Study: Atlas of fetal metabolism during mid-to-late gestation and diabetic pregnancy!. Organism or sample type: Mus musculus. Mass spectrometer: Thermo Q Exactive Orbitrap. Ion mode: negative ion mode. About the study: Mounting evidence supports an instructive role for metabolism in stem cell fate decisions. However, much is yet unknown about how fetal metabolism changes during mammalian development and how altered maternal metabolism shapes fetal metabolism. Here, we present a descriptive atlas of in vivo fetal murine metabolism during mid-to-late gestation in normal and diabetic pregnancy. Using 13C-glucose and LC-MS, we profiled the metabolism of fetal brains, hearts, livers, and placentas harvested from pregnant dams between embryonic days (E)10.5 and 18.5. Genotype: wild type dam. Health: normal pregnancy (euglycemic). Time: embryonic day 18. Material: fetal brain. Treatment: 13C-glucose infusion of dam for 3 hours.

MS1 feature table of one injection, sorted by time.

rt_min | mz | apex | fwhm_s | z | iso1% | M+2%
7.34 | 127.0493 | 8.6e5 | 12 | 1 | 16 | -
7.34 | 365.0335 | 4.7e5 | 30 | 1 | 16 | -
7.34 | 175.0290 | 4.0e5 | 15 | - | - | -
7.34 | 124.0259 | 3.9e5 | 24 | - | - | -
7.34 | 270.0747 | 3.8e5 | 21 | 1 | 15 | -
7.34 | 87.0069 | 3.8e5 | 18 | - | - | -
7.34 | 174.9916 | 3.3e5 | 15 | - | - | -
7.34 | 349.0388 | 3.3e5 | 21 | - | - | -
7.34 | 556.1194 | 2.8e5 | 12 | - | - | -
7.34 | 131.0571 | 2.8e5 | 21 | - | - | -
7.34 | 299.0299 | 2.4e5 | 18 | - | - | -
7.34 | 277.0568 | 2.3e5 | 18 | - | - | -
7.40 | 175.0227 | 1.7e8 | 24 | 1 | 7 | 1
7.40 | 130.0602 | 2.9e7 | 21 | 1 | 4 | -
7.40 | 88.0386 | 2.6e7 | 21 | 1 | 4 | -
7.40 | 351.0543 | 1.6e7 | 24 | 1 | 13 | 3
7.40 | 123.9911 | 1.9e6 | 15 | - | - | -
7.40 | 115.0017 | 1.8e6 | 27 | 1 | 6 | -
7.40 | 190.0337 | 9.3e5 | 24 | 1 | 8 | -
7.40 | 787.1113 | 4.5e5 | 24 | 1 | 35 | -
7.40 | 793.1664 | 3.5e5 | 18 | 1 | 29 | -
7.40 | 145.0401 | 3.4e5 | 21 | - | - | -
7.40 | 276.1293 | 3.3e5 | 15 | 1 | 17 | -
7.40 | 102.0178 | 3.3e5 | 21 | - | - | -
7.40 | 112.9860 | 2.7e5 | 21 | - | - | -
7.40 | 562.1743 | 2.5e5 | 12 | - | - | -
7.44 | 145.0598 | 3.7e7 | 24 | 1 | 14 | 13
7.44 | 346.0532 | 6.0e6 | 21 | 1 | 12 | 3
7.44 | 174.0150 | 4.8e6 | 42 | - | - | -
7.44 | 662.0972 | 2.8e6 | 24 | 1 | 29 | 10
7.44 | 148.0698 | 1.3e6 | 24 | - | - | -
7.44 | 540.0497 | 4.1e5 | 18 | 1 | 24 | -
7.44 | 149.0732 | 3.4e5 | 24 | - | - | -
7.44 | 175.0541 | 3.2e5 | 18 | - | - | -
7.44 | 175.0063 | 2.8e5 | 30 | - | - | -
7.44 | 175.0349 | 2.8e5 | 30 | - | - | -
7.44 | 88.0295 | 2.7e5 | 18 | - | - | -
7.44 | 125.0159 | 2.7e5 | 24 | - | - | -
7.44 | 522.0842 | 2.3e5 | 16 | - | - | -
7.50 | 131.0442 | 3.3e6 | 24 | 1 | 7 | -
7.50 | 128.0333 | 8.6e5 | 21 | - | - | -
7.50 | 108.0105 | 3.9e5 | 24 | - | - | -
7.50 | 145.0412 | 3.5e5 | 18 | - | - | -
7.50 | 113.0336 | 2.9e5 | 27 | - | - | -
7.50 | 146.0571 | 2.6e5 | 24 | - | - | -
7.55 | 371.0804 | 1.8e6 | 30 | 1 | 14 | 4
7.55 | 112.0497 | 1.7e6 | 45 | 1 | 5 | -
7.60 | 367.0490 | 3.2e6 | 33 | 1 | 14 | 3
7.60 | 175.0002 | 4.4e5 | 30 | - | - | -
7.60 | 379.0661 | 4.3e5 | 33 | 1 | 16 | -
7.65 | 385.0597 | 1.8e6 | 24 | 1 | 15 | 3
7.65 | 431.0880 | 1.7e6 | 18 | 1 | 15 | 8
7.65 | 175.0323 | 5.5e5 | 39 | - | - | -
7.65 | 350.0465 | 4.6e5 | 24 | - | - | -
7.65 | 482.1052 | 3.3e5 | 18 | - | - | -
7.65 | 382.5477 | 3.1e5 | 18 | - | - | -
7.65 | 87.0069 | 2.9e5 | 36 | - | - | -
7.70 | 149.0538 | 1.7e6 | 9 | - | - | -
7.70 | 152.5326 | 1.6e6 | 24 | 2 | 14 | -
7.70 | 337.0753 | 7.2e5 | 18 | 1 | 16 | 26
7.70 | 364.0860 | 4.2e5 | 18 | 1 | 20 | 17
7.70 | 613.1557 | 2.7e5 | 14 | 1 | 44 | -
7.75 | 306.0744 | 3.3e7 | 21 | 1 | 11 | 4
7.75 | 96.9677 | 6.6e6 | 9 | - | - | -
7.75 | 150.0572 | 1.3e6 | 12 | 1 | 16 | -
7.75 | 286.0583 | 9.1e5 | 24 | 1 | 21 | 16
7.75 | 390.0779 | 7.3e5 | 14 | 1 | 13 | -
7.75 | 521.1282 | 5.0e5 | 15 | 1 | 18 | -
7.75 | 104.0608 | 4.5e5 | 9 | - | - | -
7.75 | 322.0756 | 4.1e5 | 17 | - | - | -
7.75 | 292.0782 | 2.7e5 | 24 | - | - | -
7.75 | 307.1125 | 2.3e5 | 17 | - | - | -
7.80 | 161.0435 | 7.2e6 | 18 | 1 | 10 | 25
7.80 | 188.0544 | 3.2e6 | 15 | 1 | 10 | 10
7.80 | 489.1389 | 6.9e5 | 18 | 1 | 21 | -
7.80 | 154.0600 | 5.8e5 | 89 | 1 | 8 | -
7.80 | 231.0603 | 4.9e5 | 15 | 1 | 7 | -
7.80 | 338.0703 | 4.4e5 | 15 | 1 | 36 | -
7.80 | 165.0568 | 2.7e5 | 18 | - | - | -
7.80 | 281.0430 | 2.5e5 | 15 | - | - | -
7.80 | 147.0410 | 2.4e5 | 21 | - | - | -
7.84 | 214.0467 | 1.7e7 | 21 | 1 | 5 | 1
7.84 | 102.0541 | 5.8e6 | 21 | - | - | -
7.84 | 104.0334 | 1.6e6 | 21 | 1 | 7 | 2
7.84 | 350.0702 | 8.2e5 | 15 | 1 | 12 | -
7.84 | 261.0710 | 4.7e5 | 14 | 1 | 13 | 20
7.84 | 146.0383 | 4.1e5 | 21 | - | - | -
7.84 | 74.0229 | 3.1e5 | 11 | - | - | -
7.84 | 146.0229 | 2.4e5 | 30 | - | - | -
7.89 | 146.0438 | 5.2e7 | 21 | - | - | -
7.89 | 244.0572 | 2.5e7 | 21 | 1 | 7 | 1
7.89 | 148.0505 | 2.0e7 | 21 | - | - | -
7.89 | 147.0472 | 1.8e7 | 21 | - | - | -
7.89 | 96.9677 | 1.7e7 | 18 | - | - | -
7.89 | 182.0567 | 6.1e6 | 21 | 1 | 4 | 1
7.89 | 149.0539 | 5.5e6 | 18 | 1 | 1 | 5
7.89 | 128.0333 | 2.3e6 | 24 | - | - | -
7.89 | 329.1094 | 1.7e6 | 18 | 1 | 36 | -
7.89 | 103.0575 | 1.3e6 | 21 | - | - | -
7.89 | 122.9833 | 1.2e6 | 21 | - | - | -
